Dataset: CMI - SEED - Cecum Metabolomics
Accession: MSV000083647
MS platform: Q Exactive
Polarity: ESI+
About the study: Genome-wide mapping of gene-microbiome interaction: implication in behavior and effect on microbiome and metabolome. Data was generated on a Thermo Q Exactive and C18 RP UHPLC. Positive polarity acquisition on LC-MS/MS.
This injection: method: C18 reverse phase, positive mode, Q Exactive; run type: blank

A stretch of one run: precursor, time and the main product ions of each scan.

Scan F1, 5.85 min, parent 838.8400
pk 90.9767 42.9
pk 158.9641 69.0
pk 226.9513 100.0
pk 362.9258 18.6

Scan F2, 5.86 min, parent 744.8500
pk 64.9777 69.7
pk 200.9519 100.0
pk 296.8858 5.2
pk 336.9276 24.5
pk 404.9138 8.2
pk 576.3537 4.6

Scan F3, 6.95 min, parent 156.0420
pk 72.9373 70.2
pk 73.9380 6.5
pk 74.0969 18.5
pk 90.9478 26.2
pk 113.9636 82.6
pk 114.9487 3.5
pk 114.9660 6.9
pk 115.9643 14.4
pk 130.0633 13.0
pk 131.9743 42.4
pk 132.9591 11.5
pk 133.9747 5.3
pk 137.9649 4.0
pk 142.9671 10.2
pk 156.0420 100.0

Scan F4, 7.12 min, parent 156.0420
pk 72.9373 75.3
pk 73.9377 6.1
pk 74.0967 16.0
pk 90.9477 35.7
pk 97.0287 4.6
pk 108.9585 4.3
pk 113.9636 94.5
pk 114.9655 14.8
pk 115.9640 23.3
pk 130.0629 7.3
pk 131.9743 41.8
pk 132.9753 4.0
pk 156.0421 100.0

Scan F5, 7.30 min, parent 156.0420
pk 72.9373 60.9
pk 73.9378 5.8
pk 74.0966 19.5
pk 90.9477 20.8
pk 113.9636 100.0
pk 114.9653 14.8
pk 115.9638 24.5
pk 130.0627 6.9
pk 131.9742 38.6
pk 132.9769 10.6
pk 133.9747 4.5
pk 156.0418 98.8

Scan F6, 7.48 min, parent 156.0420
pk 72.9373 77.5
pk 73.9377 7.0
pk 74.0966 16.9
pk 74.9376 4.2
pk 90.9474 25.0
pk 113.9636 97.6
pk 114.9647 20.3
pk 115.9640 14.3
pk 130.0629 7.6
pk 131.9742 39.7
pk 133.9748 4.1
pk 156.0421 100.0

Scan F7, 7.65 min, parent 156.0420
pk 72.9373 74.9
pk 73.9378 4.6
pk 74.0966 18.5
pk 74.9378 3.8
pk 90.9476 21.8
pk 97.0285 4.4
pk 108.9580 5.3
pk 113.9635 89.1
pk 114.9653 19.2
pk 115.9638 20.1
pk 130.0629 6.4
pk 131.9741 39.0
pk 156.0419 100.0

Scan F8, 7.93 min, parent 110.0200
pk 52.0810 4.1
pk 67.0545 5.5
pk 72.9375 11.4
pk 87.0040 100.0

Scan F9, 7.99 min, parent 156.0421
pk 58.0656 3.4
pk 72.9374 67.0
pk 73.9379 3.6
pk 74.0967 16.1
pk 90.9478 24.4
pk 97.0281 4.8
pk 113.9637 82.1
pk 114.9656 15.1
pk 115.9639 5.7
pk 130.0627 6.9
pk 131.9742 37.8
pk 132.9586 3.4
pk 156.0420 100.0

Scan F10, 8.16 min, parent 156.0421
pk 72.9374 73.1
pk 73.9380 5.4
pk 74.0966 22.1
pk 74.9377 3.8
pk 90.9475 31.3
pk 97.0280 3.9
pk 108.9583 3.9
pk 113.9636 90.6
pk 114.9648 16.0
pk 115.9641 19.8
pk 130.0631 12.7
pk 131.9742 37.9
pk 132.9768 4.2
pk 133.9742 3.8
pk 156.0420 100.0

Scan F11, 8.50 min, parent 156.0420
pk 72.9373 63.1
pk 73.9377 6.3
pk 74.0966 15.2
pk 90.9477 24.2
pk 97.0286 4.5
pk 108.9577 4.8
pk 113.9636 90.5
pk 114.9655 15.7
pk 115.9639 13.7
pk 123.1392 3.9
pk 130.0627 6.2
pk 131.9740 40.9
pk 132.9767 5.1
pk 156.0420 100.0

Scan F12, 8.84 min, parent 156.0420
pk 72.0390 3.2
pk 72.9036 2.9
pk 72.9373 59.6
pk 73.9378 6.5
pk 74.0967 19.8
pk 90.9476 19.5
pk 92.9813 3.0
pk 97.0286 3.3
pk 113.9636 67.0
pk 114.9653 7.0
pk 115.9637 11.2
pk 130.0627 6.7
pk 131.9742 30.5
pk 132.9758 3.8
pk 141.8291 2.9
pk 150.9693 2.9
pk 156.0420 100.0

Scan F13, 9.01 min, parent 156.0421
pk 72.9373 72.3
pk 73.9378 4.6
pk 74.0967 22.4
pk 90.9479 21.4
pk 97.0285 3.5
pk 97.9911 3.5
pk 113.9635 86.5
pk 114.9654 16.7
pk 115.9641 21.9
pk 130.0629 6.0
pk 131.9743 26.8
pk 156.0421 100.0

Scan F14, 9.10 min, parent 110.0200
pk 64.8831 4.9
pk 72.9373 23.8
pk 87.0040 100.0
pk 96.0094 9.9
pk 105.0033 11.4

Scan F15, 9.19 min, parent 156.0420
pk 72.9373 72.2
pk 73.9379 4.9
pk 74.0965 23.8
pk 90.9476 35.2
pk 97.0282 4.1
pk 108.9582 6.2
pk 113.9635 89.9
pk 114.9657 15.2
pk 115.9641 14.6
pk 130.0629 17.0
pk 131.9741 35.4
pk 132.9588 4.0
pk 132.9752 4.7
pk 156.0419 100.0

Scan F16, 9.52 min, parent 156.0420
pk 63.0015 2.9
pk 72.9373 71.7
pk 73.9377 5.3
pk 74.0967 19.8
pk 90.9476 21.4
pk 97.0282 3.5
pk 113.9636 71.9
pk 114.9648 7.9
pk 115.9639 17.4
pk 130.0625 5.7
pk 131.9737 29.1
pk 133.9753 3.7
pk 156.0420 100.0

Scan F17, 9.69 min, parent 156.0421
pk 72.9373 70.9
pk 73.9380 3.8
pk 74.0966 17.4
pk 90.9476 21.9
pk 91.9478 3.1
pk 97.0282 3.6
pk 113.9636 76.8
pk 114.9647 6.3
pk 115.9639 14.7
pk 130.0629 5.7
pk 131.9743 24.7
pk 156.0420 100.0

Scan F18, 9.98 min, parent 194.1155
pk 58.0655 13.3
pk 71.9521 3.5
pk 135.0439 39.6
pk 136.0479 1.8
pk 194.1167 100.0

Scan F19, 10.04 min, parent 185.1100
pk 80.9132 11.4
pk 84.9598 100.0
pk 113.0859 12.2

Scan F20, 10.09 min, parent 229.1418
pk 109.1010 13.3
pk 141.0551 6.1
pk 229.1410 100.0

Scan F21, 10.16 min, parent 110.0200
pk 67.0545 7.4
pk 72.9372 8.2
pk 77.9988 6.0
pk 87.0041 100.0
pk 90.9475 4.4
pk 96.0093 10.2

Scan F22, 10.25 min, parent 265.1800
pk 53.0550 5.5
pk 58.0126 5.6
pk 59.9827 5.0
pk 119.9126 6.2
pk 207.1358 96.1
pk 242.8911 8.2
pk 265.1769 100.0

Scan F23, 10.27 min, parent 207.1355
pk 84.9597 20.7
pk 105.9721 4.1
pk 115.9640 100.0
pk 133.9744 31.7
pk 149.0597 5.1
pk 156.9908 4.9
pk 165.9916 4.7
pk 184.0009 8.5
pk 207.1360 50.5

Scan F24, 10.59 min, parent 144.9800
pk 62.9294 18.3
pk 103.9554 13.1
pk 121.9660 100.0

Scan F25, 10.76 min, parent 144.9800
pk 62.9294 20.7
pk 103.9554 12.4
pk 121.9660 100.0

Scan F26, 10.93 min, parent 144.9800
pk 62.9294 16.4
pk 103.9554 11.4
pk 121.9660 100.0

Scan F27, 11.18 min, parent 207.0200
pk 86.8796 4.5
pk 115.9640 100.0
pk 133.9744 33.2
pk 156.9914 6.2
pk 184.0014 11.6
pk 189.2286 5.1

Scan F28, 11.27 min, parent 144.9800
pk 62.9294 22.0
pk 103.9555 12.3
pk 121.9660 100.0

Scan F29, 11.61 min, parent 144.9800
pk 62.9294 18.5
pk 103.9554 10.0
pk 121.9660 100.0
pk 144.9821 5.2

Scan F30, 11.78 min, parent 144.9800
pk 62.9294 18.9
pk 103.9556 10.1
pk 120.9650 4.4
pk 121.9660 100.0

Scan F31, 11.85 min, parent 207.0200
pk 115.9639 100.0
pk 133.9745 35.4
pk 165.9911 4.2
pk 184.0014 10.6

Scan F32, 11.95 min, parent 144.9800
pk 62.9294 19.2
pk 103.9554 14.9
pk 121.9660 100.0
